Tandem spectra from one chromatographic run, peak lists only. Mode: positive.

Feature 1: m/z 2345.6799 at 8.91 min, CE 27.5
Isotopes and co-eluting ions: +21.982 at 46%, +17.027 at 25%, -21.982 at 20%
184.074:100 198.090:5 438.098:2 445.876:2 495.057:3 529.171:2 616.783:2 621.485:22 622.491:8 648.512:3 677.602:3 745.484:6 746.486:4 782.576:7 804.556:9 805.559:7 1338.539:3

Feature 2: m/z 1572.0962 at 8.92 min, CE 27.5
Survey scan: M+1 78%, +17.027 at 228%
125.000:3 184.074:100 647.506:7 771.497:3 782.570:2

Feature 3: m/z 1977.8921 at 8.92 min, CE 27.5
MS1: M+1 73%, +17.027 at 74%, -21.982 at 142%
146.982:12 184.074:29 198.090:7 313.273:4 327.417:3 349.608:4 400.977:4 411.793:4 599.511:8 600.517:4 621.488:100 622.497:15 647.505:10 745.480:44 746.489:9 804.552:34 805.562:7 829.348:5

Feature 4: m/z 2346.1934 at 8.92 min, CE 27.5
184.074:100 185.078:3 198.089:5 480.579:2 597.488:3 621.490:14 622.491:7 647.507:5 745.483:5 746.476:3 780.560:2 782.567:7 804.555:7 805.559:3 1107.922:2 1235.621:3 1767.625:2

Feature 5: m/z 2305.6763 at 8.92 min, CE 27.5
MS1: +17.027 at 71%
171.099:3 184.074:100 280.470:4 782.578:12 2134.438:8 2188.271:6

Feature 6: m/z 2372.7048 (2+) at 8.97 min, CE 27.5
597.487:65 621.487:80 622.491:54 647.503:100 648.506:59 721.480:54 722.486:32 745.480:70 746.489:30 771.498:59 772.500:38 780.554:89 781.557:58 782.571:55 804.555:93 805.555:63 830.568:99 831.572:67

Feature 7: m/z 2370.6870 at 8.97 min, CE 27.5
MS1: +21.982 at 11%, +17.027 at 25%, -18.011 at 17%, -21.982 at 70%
184.074:48 198.090:24 575.511:12 597.488:36 621.487:100 622.491:32 647.502:60 648.501:17 721.478:28 745.481:44 746.479:19 771.498:25 780.551:28 781.560:11 804.553:51 805.567:13 830.571:29 831.582:10

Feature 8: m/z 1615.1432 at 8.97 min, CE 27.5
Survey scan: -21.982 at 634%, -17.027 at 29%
125.000:4 146.982:4 184.074:100 185.077:3 198.090:2 507.567:3 621.491:3 622.490:3 623.493:3 647.502:7 648.510:5 649.508:2 771.503:4 808.580:2 830.566:2 1596.594:2

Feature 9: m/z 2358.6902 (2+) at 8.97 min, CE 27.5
597.488:64 598.493:16 621.487:86 622.494:25 647.503:58 648.504:21 721.480:68 722.487:22 745.483:59 746.483:26 771.498:43 772.500:17 780.553:100 781.561:37 804.553:92 805.558:41 830.568:55 831.574:26

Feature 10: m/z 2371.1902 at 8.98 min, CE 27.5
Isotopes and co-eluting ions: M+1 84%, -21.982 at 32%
184.074:71 198.089:24 575.508:17 597.488:59 598.489:19 621.487:100 622.489:37 647.502:95 648.506:34 721.479:41 745.480:51 746.483:24 771.498:46 780.554:43 781.558:22 804.553:47 805.565:22 830.572:43

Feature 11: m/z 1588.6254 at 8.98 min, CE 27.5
146.982:44 184.074:100 198.089:9 575.506:11 597.487:52 598.492:7 621.488:19 622.489:13 623.494:5 647.503:73 648.506:10 721.481:24 745.478:5 746.481:5 771.497:24 772.498:5 780.551:22 830.570:17

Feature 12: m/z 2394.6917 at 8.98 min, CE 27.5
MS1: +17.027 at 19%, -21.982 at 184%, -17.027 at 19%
184.073:84 198.089:26 299.710:18 485.685:21 575.504:21 621.487:100 622.491:37 647.507:53 745.484:35 762.920:25 771.501:27 804.557:35 805.566:29 815.819:23 830.569:55

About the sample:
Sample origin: Mus musculus
Instrument: Thermo Q Exactive Orbitrap
Sample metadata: material: blood plasma; medium: linoleic acid-enriched diet; treatment: dimethyl fumarate; diet: LA; chromatography: Reversed phase; Thermo Acclaim C30 (150 x 2.1mm,3um); sample source: Plasma
Project: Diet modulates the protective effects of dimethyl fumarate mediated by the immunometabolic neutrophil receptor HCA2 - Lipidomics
